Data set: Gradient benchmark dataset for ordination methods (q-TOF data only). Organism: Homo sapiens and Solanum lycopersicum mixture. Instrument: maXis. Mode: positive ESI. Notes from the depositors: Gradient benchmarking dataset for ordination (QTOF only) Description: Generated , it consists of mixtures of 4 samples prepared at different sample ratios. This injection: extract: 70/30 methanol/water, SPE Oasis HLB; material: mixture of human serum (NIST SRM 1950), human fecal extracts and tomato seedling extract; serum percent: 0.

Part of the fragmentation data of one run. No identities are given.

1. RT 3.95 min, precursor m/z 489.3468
MZ | I(rel)
----- | -----
105.0678 | 8
107.0837 | 9
109.0994 | 7
121.0985 | 16
133.1002 | 16
135.1150 | 11
145.0989 | 22
147.1151 | 13
149.1311 | 8
159.1151 | 23
161.1312 | 19
163.1120 | 16
163.1453 | 14
173.1314 | 20
175.1475 | 27
177.1269 | 8
177.1629 | 32
178.1660 | 8
185.1313 | 12
187.1471 | 38
189.1626 | 65
190.1657 | 15
191.1776 | 20
199.1471 | 10
201.1615 | 71
202.1677 | 16
203.1786 | 19
205.1570 | 100
206.1610 | 19
207.1742 | 12
219.1730 | 52
389.3163 | 8
407.3320 | 52
408.3338 | 19
425.3443 | 17
453.3368 | 9

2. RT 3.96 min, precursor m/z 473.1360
MZ | I(rel)
----- | -----
93.0647 | 12
95.0852 | 26
105.0639 | 12
107.0844 | 24
109.0984 | 19
121.1029 | 18
131.0846 | 19
133.0999 | 28
135.0762 | 15
135.1145 | 16
145.0992 | 25
147.1108 | 24
149.1286 | 16
159.1142 | 35
161.1310 | 29
163.1131 | 15
173.1303 | 14
175.1456 | 35
177.1591 | 26
183.1143 | 12
185.1328 | 23
187.1462 | 61
189.1632 | 43
191.1382 | 13
197.1298 | 19
199.1478 | 16
201.1648 | 100
203.1775 | 16
205.1584 | 79
207.1705 | 15
219.1737 | 29
231.1731 | 15
233.1875 | 13
361.1370 | 24
362.1323 | 12
407.3332 | 13

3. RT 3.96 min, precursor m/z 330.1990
MZ | I(rel)
----- | -----
109.0660 | 8
112.0732 | 9
123.0426 | 50
124.0480 | 5
129.0679 | 4
131.0455 | 5
135.0815 | 5
138.0908 | 6
145.0659 | 8
148.0474 | 5
149.0580 | 7
157.0647 | 10
159.0800 | 7
163.0360 | 5
163.0787 | 8
170.1536 | 10
175.0378 | 17
175.0868 | 6
175.1134 | 7
176.0377 | 4
181.0940 | 5
183.0782 | 9
185.0616 | 7
186.1464 | 8
186.2170 | 18
188.1633 | 21
201.0852 | 8
203.1050 | 12
208.1641 | 8
209.0961 | 10
220.1705 | 8
227.1039 | 7
245.1180 | 4
266.2821 | 10
302.2154 | 5
328.3206 | 100

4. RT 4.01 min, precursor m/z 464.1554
MZ | I(rel)
----- | -----
109.1000 | 11
119.0822 | 16
133.0966 | 10
149.0898 | 11
161.1044 | 24
177.0907 | 9
191.1069 | 13
201.0851 | 31
215.1771 | 8
227.0956 | 11
228.1081 | 17
229.0966 | 8
229.1587 | 8
242.1077 | 15
254.1143 | 23
255.1179 | 16
256.1248 | 43
257.1316 | 21
258.1425 | 15
268.1253 | 11
269.1336 | 8
270.1389 | 100
271.1093 | 9
271.1443 | 24
272.1558 | 8
280.1234 | 8
282.1415 | 48
283.1451 | 11
284.1530 | 11
296.1514 | 53
297.1609 | 30
298.1646 | 23
332.2599 | 9
386.1869 | 29
387.1938 | 13
446.2878 | 8

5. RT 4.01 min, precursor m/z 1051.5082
MZ | I(rel)
----- | -----
85.0261 | 8
97.0279 | 10
115.0378 | 14
127.0368 | 17
133.0470 | 7
138.0524 | 4
145.0495 | 47
155.0666 | 5
163.0580 | 37
164.0615 | 4
173.0846 | 5
199.0897 | 4
213.1124 | 4
231.1194 | 4
241.0721 | 7
259.0846 | 13
271.2046 | 12
272.2152 | 5
277.0947 | 4
283.2420 | 4
289.2133 | 38
290.2152 | 6
295.1026 | 34
296.1038 | 7
301.2502 | 4
325.1103 | 21
397.3153 | 8
398.3130 | 4
415.3216 | 100
416.3236 | 26
433.3301 | 98
434.3349 | 31
451.2701 | 4
559.3600 | 4
595.3749 | 9
596.3817 | 5

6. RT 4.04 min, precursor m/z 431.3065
MZ | I(rel)
----- | -----
95.0825 | 8
105.0697 | 8
107.0828 | 9
119.0854 | 6
121.1014 | 10
133.0636 | 86
133.0997 | 12
134.0667 | 9
135.1151 | 8
143.0847 | 11
145.0999 | 12
147.1158 | 21
157.1031 | 7
159.1158 | 30
161.1329 | 13
171.1165 | 15
173.1315 | 21
175.1113 | 9
185.1307 | 7
199.1458 | 7
213.1640 | 8
227.1781 | 6
251.1734 | 7
253.1961 | 66
254.1949 | 13
255.2076 | 17
271.2042 | 100
272.2089 | 26
273.2202 | 11
281.2271 | 16
282.2339 | 8
289.2150 | 44
290.2203 | 10
299.2351 | 11
395.2896 | 10
413.3044 | 9

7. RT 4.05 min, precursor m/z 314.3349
MZ | I(rel)
----- | -----
94.0656 | 7
111.0786 | 7
119.0820 | 7
123.1153 | 6
141.9877 | 8
145.0975 | 6
149.0573 | 7
156.1729 | 14
159.1171 | 7
161.1276 | 6
173.1277 | 7
174.1832 | 100
175.1109 | 11
175.1883 | 10
181.0821 | 6
184.2027 | 18
186.1306 | 7
186.2210 | 99
187.1266 | 9
187.2251 | 6
212.1039 | 7
215.0368 | 7
250.2493 | 7
268.2090 | 8
269.1949 | 7
312.2290 | 13

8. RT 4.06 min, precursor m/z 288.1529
MZ | I(rel)
----- | -----
135.0434 | 100
136.0467 | 4
138.0903 | 19
139.0922 | 3
161.0550 | 2

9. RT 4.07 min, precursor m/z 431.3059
MZ | I(rel)
----- | -----
95.0852 | 6
105.0665 | 6
107.0853 | 8
121.0995 | 9
131.0833 | 9
133.0633 | 100
133.1003 | 7
134.0680 | 7
135.1171 | 7
145.0999 | 11
147.1164 | 16
157.0984 | 11
159.1161 | 14
161.1311 | 6
171.1128 | 8
173.1300 | 12
175.1074 | 8
185.1311 | 7
199.1488 | 9
209.1342 | 8
211.1484 | 7
215.1443 | 7
215.1791 | 8
253.1943 | 33
254.1981 | 7
269.1918 | 11
271.2073 | 45
272.2086 | 11
273.2202 | 9
281.2264 | 9
289.2156 | 18
331.2208 | 7
377.2784 | 8
395.2920 | 17
411.2834 | 6
413.3078 | 12

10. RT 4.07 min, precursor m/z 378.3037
MZ | I(rel)
----- | -----
95.0451 | 7
95.0627 | 7
105.0669 | 4
109.0639 | 5
119.0890 | 8
121.0765 | 4
122.0841 | 5
124.0760 | 4
133.9677 | 5
148.1149 | 6
163.1266 | 4
173.1294 | 4
175.1563 | 4
185.0161 | 4
232.0843 | 7
239.0678 | 6
303.2801 | 8
305.2933 | 100
306.3006 | 19
307.3034 | 6
317.2856 | 4
332.3064 | 35
333.3093 | 7
334.3208 | 24
337.1818 | 6
343.2689 | 5
355.2044 | 4
378.3074 | 32

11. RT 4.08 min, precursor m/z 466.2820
MZ | I(rel)
----- | -----
86.0735 | 5
95.0853 | 10
104.1060 | 26
111.0746 | 5
124.9837 | 5
125.0020 | 13
129.0558 | 7
133.0608 | 5
135.0805 | 7
145.0984 | 11
151.0576 | 8
151.0719 | 9
151.1074 | 5
165.1030 | 8
175.1075 | 8
177.0920 | 10
184.0715 | 100
191.0736 | 7
201.1541 | 5
208.0697 | 6
255.0635 | 6
257.1217 | 5
272.2381 | 6
279.1104 | 5
297.2263 | 6
359.2534 | 5
389.1835 | 5
432.1794 | 5
463.2885 | 6
466.2879 | 9

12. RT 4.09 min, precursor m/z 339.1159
MZ | I(rel)
----- | -----
91.0531 | 11
95.0857 | 3
97.0572 | 3
105.0674 | 5
107.0473 | 8
117.0334 | 15
119.0472 | 31
121.0642 | 4
121.1003 | 4
128.0553 | 4
131.0486 | 12
132.9647 | 3
145.0267 | 46
146.0303 | 6
147.0428 | 100
148.0474 | 9
149.0589 | 13
151.0333 | 4
161.0609 | 7
167.0819 | 7
177.0540 | 54
178.0546 | 13
195.0788 | 17
212.0515 | 4
223.0746 | 31
224.0792 | 10
237.1084 | 4
240.0850 | 7
255.1010 | 34
256.1031 | 4
257.0922 | 3
263.0228 | 3

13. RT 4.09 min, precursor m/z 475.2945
MZ | I(rel)
----- | -----
95.0852 | 5
107.0845 | 7
119.0854 | 5
121.0984 | 10
133.1016 | 4
137.0569 | 3
140.1091 | 4
145.1007 | 4
146.1060 | 8
147.1164 | 15
148.1198 | 3
149.0930 | 8
157.1068 | 3
158.1048 | 3
159.1183 | 3
161.1271 | 5
162.1356 | 3
163.1470 | 6
165.0914 | 3
173.1306 | 3
175.1453 | 8
187.1499 | 12
189.1313 | 3
189.1625 | 3
191.1434 | 4
196.0607 | 3
197.1127 | 3
201.1298 | 5
201.1634 | 9
217.1556 | 3
255.2034 | 3
273.2186 | 7
387.2534 | 5
393.3224 | 4
414.3391 | 6
475.3013 | 100

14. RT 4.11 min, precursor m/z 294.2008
MZ | I(rel)
----- | -----
83.0431 | 4
96.0916 | 6
105.0316 | 7
123.0426 | 100
124.0477 | 11
130.1162 | 4
131.0848 | 5
137.0576 | 20
138.0606 | 6
172.1688 | 55
173.1680 | 5
187.1354 | 4

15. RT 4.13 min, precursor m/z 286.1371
MZ | I(rel)
----- | -----
115.0531 | 20
116.0556 | 2
135.0424 | 23
136.0465 | 2
143.0481 | 20
151.0988 | 3
159.0431 | 5
171.0436 | 21
172.0479 | 2
173.0577 | 6
201.0538 | 100
202.0571 | 15

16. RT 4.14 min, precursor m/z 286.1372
MZ | I(rel)
----- | -----
115.0524 | 22
135.0425 | 24
136.0464 | 2
143.0480 | 21
144.0511 | 2
151.0982 | 3
159.0436 | 5
171.0432 | 20
172.0468 | 3
173.0588 | 9
201.0537 | 100
202.0570 | 13

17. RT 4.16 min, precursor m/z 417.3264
MZ | I(rel)
----- | -----
105.0695 | 32
107.0856 | 41
109.0993 | 41
121.0996 | 30
129.0681 | 23
133.0970 | 26
135.1172 | 34
143.0853 | 26
145.1005 | 48
147.1173 | 56
149.1326 | 23
157.0989 | 33
159.1158 | 41
161.1312 | 63
169.0994 | 56
171.1161 | 28
173.1316 | 33
175.1462 | 25
183.1154 | 48
197.1306 | 23
199.1460 | 45
201.1639 | 24
209.1325 | 38
211.1470 | 100
213.1627 | 53
215.1801 | 47
251.1794 | 38
252.1814 | 28
253.1941 | 20
255.2080 | 45
265.1927 | 21
281.2204 | 28
295.1424 | 22
357.2740 | 30
363.3036 | 23
381.3133 | 72

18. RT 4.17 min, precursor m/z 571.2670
MZ | I(rel)
----- | -----
135.0413 | 5
151.0959 | 3
165.0858 | 2
201.0540 | 47
202.0574 | 5
215.1059 | 3
272.1334 | 3
286.1439 | 100
287.1476 | 19
288.1514 | 3

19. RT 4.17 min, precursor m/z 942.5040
MZ | I(rel)
----- | -----
171.1102 | 19
183.1485 | 13
203.1341 | 15
228.1366 | 11
242.1497 | 10
260.1595 | 12
272.0660 | 10
290.0818 | 57
341.2128 | 13
359.1395 | 19
359.2281 | 16
387.1315 | 81
393.2525 | 10
430.2625 | 9
454.2087 | 10
472.2230 | 31
483.2820 | 15
497.3078 | 9
500.2165 | 100
501.2230 | 23
502.2343 | 11
513.3185 | 9
529.2894 | 10
585.3086 | 12
596.2015 | 9
613.3007 | 51
614.2991 | 24
615.3101 | 9
653.4030 | 11
671.3735 | 10
700.3428 | 10
753.3600 | 15
823.4856 | 9
841.4528 | 11
842.4060 | 19
912.5148 | 11

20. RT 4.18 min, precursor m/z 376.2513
MZ | I(rel)
----- | -----
95.0838 | 18
105.0678 | 11
107.0833 | 18
119.0828 | 9
121.0986 | 12
125.0707 | 13
126.0551 | 8
133.0993 | 13
135.1169 | 11
145.0986 | 7
147.1152 | 25
149.1307 | 9
161.1311 | 17
175.1487 | 17
187.1454 | 6
191.1139 | 8
201.1642 | 13
203.1796 | 6
208.1438 | 27
209.1275 | 89
210.1326 | 10
215.1793 | 14
218.1284 | 39
219.1112 | 9
243.2081 | 9
247.1701 | 7
261.1871 | 6
275.1742 | 48
276.1798 | 9
292.2010 | 96
293.1858 | 58
294.1892 | 9
302.1858 | 100
303.1864 | 18
357.2743 | 17
358.2531 | 12

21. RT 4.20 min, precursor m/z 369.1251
MZ | I(rel)
----- | -----
117.0325 | 16
136.0498 | 8
137.0575 | 6
145.0271 | 81
146.0315 | 9
149.0579 | 11
151.0727 | 6
161.0584 | 17
162.0617 | 2
175.0725 | 3
177.0532 | 100
178.0569 | 11
193.0655 | 4
210.0668 | 2
219.0645 | 5
221.0589 | 6
225.0904 | 10
238.0617 | 2
253.0850 | 21
254.0917 | 6
270.0897 | 2
285.1119 | 13
286.1140 | 3

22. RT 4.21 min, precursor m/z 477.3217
MZ | I(rel)
----- | -----
91.0548 | 4
95.0809 | 3
96.0661 | 3
105.0683 | 3
133.0998 | 4
135.1151 | 2
141.0643 | 100
142.0677 | 7
149.0952 | 6
151.0767 | 5
157.1004 | 3
161.1298 | 2
165.0881 | 4
166.0969 | 2
187.1177 | 3
189.1263 | 6
189.1579 | 2
195.1228 | 2
201.1611 | 3
229.1916 | 3
231.1730 | 2
279.0746 | 3
319.1628 | 2
417.3133 | 18
418.3156 | 7
431.2404 | 3
467.2658 | 2
475.2931 | 5

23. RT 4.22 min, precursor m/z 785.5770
MZ | I(rel)
----- | -----
135.1125 | 6
161.1313 | 4
175.1472 | 3
184.0715 | 4
195.1362 | 3
201.1622 | 2
207.1354 | 2
209.1530 | 4
215.1783 | 2
221.1544 | 4
223.1669 | 2
229.1938 | 3
235.1687 | 3
243.2109 | 4
247.1705 | 3
249.1848 | 3
261.1847 | 3
275.1977 | 2
339.2674 | 16
340.2689 | 4
357.2778 | 100
358.2822 | 27
359.2839 | 3
375.2903 | 6
391.1170 | 12
392.1161 | 2
398.2397 | 2
415.2808 | 14
416.2834 | 3

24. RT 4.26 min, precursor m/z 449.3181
MZ | I(rel)
----- | -----
95.0856 | 6
109.0989 | 8
123.1115 | 6
133.0993 | 10
135.0786 | 6
135.1149 | 6
145.1035 | 10
147.1154 | 12
150.1056 | 6
159.1187 | 10
161.1319 | 47
165.1256 | 6
171.1134 | 8
173.1305 | 7
175.1459 | 5
187.1463 | 5
199.1445 | 10
203.1791 | 5
213.1633 | 8
215.1835 | 6
223.1511 | 6
227.1812 | 6
240.1798 | 6
242.2047 | 6
255.2102 | 43
256.2171 | 10
273.2196 | 100
274.2278 | 16
281.2173 | 6
289.2197 | 7
305.2093 | 11
309.2592 | 8
355.2571 | 5
391.2329 | 5
431.3149 | 13
447.2386 | 9

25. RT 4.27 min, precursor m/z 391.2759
MZ | I(rel)
----- | -----
105.0682 | 7
107.0836 | 7
109.0997 | 6
119.0833 | 6
121.0990 | 7
131.0843 | 6
133.0997 | 10
135.1151 | 6
145.0999 | 55
146.1039 | 6
147.1157 | 14
149.1311 | 21
157.1001 | 5
159.1159 | 14
161.1316 | 10
171.1166 | 6
173.1318 | 9
185.1308 | 10
187.1471 | 8
199.1470 | 28
201.1629 | 22
209.1316 | 5
213.1632 | 22
215.1783 | 25
225.1628 | 5
227.1431 | 8
227.1788 | 15
245.1531 | 8
259.1683 | 5
309.2567 | 100
310.2607 | 24
319.2412 | 10
337.2516 | 21
355.2615 | 44
356.2651 | 11
373.2729 | 5

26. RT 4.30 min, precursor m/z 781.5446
MZ | I(rel)
----- | -----
145.0993 | 6
149.1318 | 4
193.1230 | 2
215.1792 | 6
225.1584 | 2
245.1523 | 4
255.1757 | 3
309.2567 | 82
310.2589 | 17
319.2417 | 5
327.2727 | 4
337.2517 | 24
338.2556 | 5
355.2622 | 100
356.2654 | 28
357.2695 | 3
373.2733 | 86
374.2771 | 23
375.2746 | 3
389.2326 | 3
391.2831 | 25
392.2859 | 7
393.2601 | 8

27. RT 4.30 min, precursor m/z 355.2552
MZ | I(rel)
----- | -----
95.0844 | 13
105.0665 | 15
107.0845 | 15
109.1022 | 8
117.0716 | 6
119.0853 | 8
120.0849 | 8
121.1007 | 9
133.0998 | 23
135.1178 | 12
145.0993 | 100
146.1072 | 9
147.0779 | 6
147.1176 | 12
149.1308 | 28
157.1077 | 9
159.1145 | 25
161.1336 | 16
162.1341 | 6
163.1471 | 9
171.1182 | 6
173.1302 | 16
177.1588 | 7
185.1295 | 15
199.1481 | 33
201.1659 | 20
213.1606 | 24
215.1786 | 13
227.1754 | 14
235.1651 | 7
239.1856 | 7
243.1771 | 7
245.1520 | 15
278.2416 | 6
309.2554 | 94
310.2604 | 21

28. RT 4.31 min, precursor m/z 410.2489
MZ | I(rel)
----- | -----
81.0688 | 34
95.0851 | 26
121.0984 | 25
145.1006 | 100
147.1163 | 37
149.0936 | 18
161.0925 | 20
161.1352 | 18
169.0661 | 23
175.1091 | 23
179.1192 | 19
183.1211 | 26
185.1305 | 45
187.1470 | 23
199.1486 | 37
201.1605 | 32
208.1144 | 21
209.1313 | 25
211.1515 | 17
213.1640 | 34
215.1773 | 43
237.1601 | 34
247.1714 | 19
248.1742 | 18
269.1963 | 21
279.1194 | 18
309.2581 | 86
310.2596 | 51
319.2585 | 21
337.2534 | 51
339.2104 | 32
355.2610 | 50
356.2644 | 18
365.3245 | 18
373.2726 | 20
392.2517 | 18

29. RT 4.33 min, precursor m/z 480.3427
MZ | I(rel)
----- | -----
93.0678 | 7
97.0277 | 9
107.0854 | 7
121.1006 | 8
127.0385 | 6
131.0818 | 7
135.1154 | 11
144.0610 | 10
149.0969 | 100
150.0964 | 18
151.0756 | 7
165.0913 | 12
166.0899 | 7
174.1047 | 6
175.1129 | 25
184.0738 | 24
189.1245 | 72
190.1302 | 14
196.0561 | 6
203.1413 | 13
204.0900 | 13
206.1021 | 57
207.1101 | 6
265.2583 | 8
282.2896 | 9
309.2536 | 14
337.2636 | 6
342.2978 | 21
396.3123 | 11
426.3252 | 7
427.3554 | 7
429.2384 | 6
441.2841 | 6
444.3327 | 12
462.3366 | 25
465.2459 | 7

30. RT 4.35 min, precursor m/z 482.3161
MZ | I(rel)
----- | -----
93.0668 | 8
106.0727 | 9
133.0986 | 14
144.0684 | 8
145.1011 | 56
147.1181 | 8
148.1173 | 9
149.0946 | 100
149.1302 | 20
150.0963 | 18
159.1181 | 11
161.1333 | 12
175.1127 | 25
175.1462 | 9
177.1600 | 14
189.1267 | 56
190.1269 | 26
198.1277 | 8
199.1462 | 21
201.1643 | 10
203.1367 | 13
206.0993 | 27
207.1337 | 14
213.1620 | 9
215.1843 | 19
227.1763 | 8
245.1560 | 9
300.2832 | 8
309.2558 | 60
310.2526 | 17
319.2419 | 16
337.2526 | 18
338.2572 | 11
355.2614 | 26
426.3249 | 7
480.3569 | 8

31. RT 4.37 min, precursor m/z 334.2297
MZ | I(rel)
----- | -----
84.0792 | 3
86.0946 | 68
100.0823 | 3
101.9991 | 3
107.0468 | 4
111.0791 | 3
112.0455 | 3
112.0744 | 14
123.0429 | 100
124.0467 | 8
137.0575 | 7
140.1042 | 8
148.9642 | 3
149.0652 | 7
154.1228 | 5
163.0750 | 7
164.0820 | 3
199.1060 | 3
210.1557 | 4
224.1985 | 21
227.1026 | 3
229.0671 | 3
311.1859 | 3
314.2149 | 4
316.2278 | 5

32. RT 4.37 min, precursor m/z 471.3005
MZ | I(rel)
----- | -----
107.0843 | 18
109.0648 | 16
123.1163 | 12
131.0812 | 11
135.0765 | 11
141.0663 | 11
145.0999 | 31
160.1177 | 12
161.1333 | 21
165.0919 | 28
175.1515 | 23
178.0487 | 48
181.0918 | 14
184.0724 | 44
187.1445 | 12
189.0897 | 20
196.0612 | 100
200.0563 | 11
203.1799 | 18
215.1786 | 14
228.1031 | 12
234.0925 | 11
235.0980 | 12
239.1767 | 11
247.1624 | 12
285.2079 | 15
339.2033 | 14
435.2667 | 24
445.2374 | 15
456.3071 | 16
466.2502 | 12

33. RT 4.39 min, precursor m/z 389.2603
MZ | I(rel)
----- | -----
105.0685 | 14
107.0840 | 11
119.0852 | 14
131.0849 | 8
133.0985 | 15
143.0830 | 8
145.0997 | 42
147.1153 | 100
148.1188 | 13
157.1002 | 15
159.1152 | 20
161.1300 | 17
165.1259 | 8
169.0990 | 8
171.1154 | 8
173.1315 | 13
185.1319 | 8
187.1475 | 14
197.1317 | 24
199.1466 | 38
201.1612 | 18
209.1332 | 9
211.1475 | 25
213.1639 | 41
215.1801 | 20
229.1578 | 11
243.1370 | 15
307.2398 | 28
308.2440 | 11
309.2576 | 11
325.2528 | 95
326.2557 | 17
335.2354 | 20
353.2453 | 25
354.2481 | 8
371.2570 | 15

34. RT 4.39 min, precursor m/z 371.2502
MZ | I(rel)
----- | -----
105.0694 | 18
107.0853 | 11
119.0813 | 16
133.0984 | 34
143.0858 | 14
145.0283 | 29
145.1013 | 57
146.0286 | 10
147.1161 | 100
157.0998 | 23
159.1205 | 18
161.0593 | 18
161.1338 | 25
175.1435 | 16
177.0555 | 28
185.1327 | 12
187.1468 | 12
197.1318 | 23
199.1474 | 69
200.1481 | 12
201.1601 | 10
211.1476 | 36
213.1634 | 40
215.1782 | 14
223.1536 | 11
225.1621 | 10
227.1780 | 10
253.0884 | 10
265.9384 | 10
268.2616 | 20
307.2361 | 23
325.2484 | 62
326.2472 | 15
335.2330 | 10
353.2455 | 15
355.2585 | 10

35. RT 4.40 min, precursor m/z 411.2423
MZ | I(rel)
----- | -----
93.0678 | 16
105.0657 | 19
107.0797 | 23
133.0981 | 23
136.0715 | 29
138.0691 | 16
143.0832 | 27
145.0974 | 34
147.1147 | 26
149.0948 | 23
151.0748 | 29
155.0845 | 20
157.1003 | 23
159.1141 | 24
161.1324 | 22
167.0915 | 100
169.0984 | 17
171.1156 | 24
173.1277 | 22
180.1026 | 45
189.1265 | 20
197.1221 | 26
205.0528 | 16
211.1474 | 33
213.1396 | 16
225.1630 | 20
239.1787 | 31
251.1822 | 21
263.1675 | 35
318.2762 | 41
332.2923 | 23
350.3130 | 33
351.1297 | 16
353.2452 | 31
395.3003 | 83
396.2984 | 16

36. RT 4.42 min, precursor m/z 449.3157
MZ | I(rel)
----- | -----
105.0682 | 13
119.0851 | 11
121.0969 | 11
135.1158 | 18
137.0581 | 12
145.0974 | 20
147.1180 | 9
149.1302 | 11
157.0995 | 15
159.1176 | 13
163.1081 | 10
163.1466 | 11
173.1287 | 13
175.1097 | 10
175.1469 | 14
189.1644 | 42
197.1340 | 12
199.1460 | 12
213.1637 | 14
225.1591 | 18
227.1788 | 9
241.1911 | 13
253.1927 | 15
269.1919 | 12
281.2274 | 27
282.2268 | 10
287.1976 | 37
299.2386 | 46
305.1759 | 12
305.2104 | 100
306.2174 | 17
317.2480 | 31
318.2518 | 12
395.2945 | 36
396.3003 | 11
413.3059 | 13

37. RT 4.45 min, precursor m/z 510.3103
MZ | I(rel)
----- | -----
107.0845 | 15
109.0992 | 20
119.0825 | 15
121.0983 | 10
133.1006 | 21
135.1166 | 17
136.0397 | 18
145.0991 | 14
147.1145 | 24
149.1293 | 27
154.0484 | 20
159.1154 | 32
161.1327 | 23
163.1475 | 11
187.1486 | 14
199.1458 | 15
201.1630 | 64
203.1772 | 12
211.1449 | 13
213.1606 | 12
215.1784 | 50
218.0817 | 46
227.1771 | 12
229.1609 | 11
229.1944 | 16
231.1707 | 13
236.0911 | 100
243.1729 | 14
243.2093 | 17
262.1032 | 11
290.1389 | 13
321.2539 | 28
339.2677 | 46
340.2705 | 16
492.3126 | 62
493.3108 | 21

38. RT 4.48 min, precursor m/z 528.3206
MZ | I(rel)
----- | -----
119.0841 | 18
133.1003 | 23
135.1140 | 30
136.0388 | 17
147.1150 | 26
149.0936 | 15
149.1319 | 34
154.0491 | 27
159.1155 | 16
161.1319 | 24
177.1257 | 17
185.1312 | 17
187.1474 | 21
189.1245 | 16
189.1622 | 20
199.1463 | 24
201.1621 | 52
203.1420 | 17
211.1477 | 40
215.1794 | 55
218.0815 | 44
225.1628 | 18
229.1579 | 51
229.1935 | 30
231.1735 | 20
236.0897 | 75
239.1799 | 16
243.1720 | 26
276.1238 | 15
295.2413 | 21
321.2581 | 51
339.2676 | 93
340.2706 | 18
382.2030 | 15
492.3101 | 100
493.3118 | 37

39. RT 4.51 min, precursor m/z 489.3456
MZ | I(rel)
----- | -----
107.0854 | 13
119.0832 | 18
121.0989 | 7
131.0837 | 11
133.0986 | 20
135.1156 | 14
145.1029 | 15
147.1162 | 49
149.0939 | 28
157.0993 | 9
159.1154 | 21
161.1290 | 9
175.1487 | 19
177.1654 | 22
178.0503 | 7
187.1462 | 44
189.1269 | 7
189.1626 | 24
190.1721 | 7
196.0613 | 43
199.1449 | 7
201.1630 | 100
202.1686 | 16
205.1563 | 71
206.1585 | 11
213.1598 | 15
217.1630 | 8
219.1698 | 17
227.1775 | 9
245.1929 | 9
407.3310 | 25
425.3408 | 7
454.2979 | 11
472.3029 | 14
473.3113 | 9
487.3035 | 7

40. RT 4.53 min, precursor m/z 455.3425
MZ | I(rel)
----- | -----
95.0839 | 13
98.9807 | 18
105.0680 | 9
107.0817 | 8
109.1006 | 13
119.0826 | 25
121.1013 | 20
132.0889 | 8
135.1140 | 18
145.1008 | 18
147.1160 | 19
149.1310 | 18
155.0107 | 8
159.1133 | 13
161.1311 | 15
163.0737 | 9
163.1505 | 9
173.0166 | 7
173.1292 | 9
175.1448 | 17
177.1593 | 15
187.1480 | 22
189.1327 | 8
189.1612 | 35
190.1697 | 8
191.1777 | 43
192.1815 | 10
201.1628 | 34
203.1775 | 46
205.1596 | 19
205.1970 | 15
211.1988 | 7
217.1932 | 12
219.1771 | 14
285.2434 | 100
286.2481 | 19
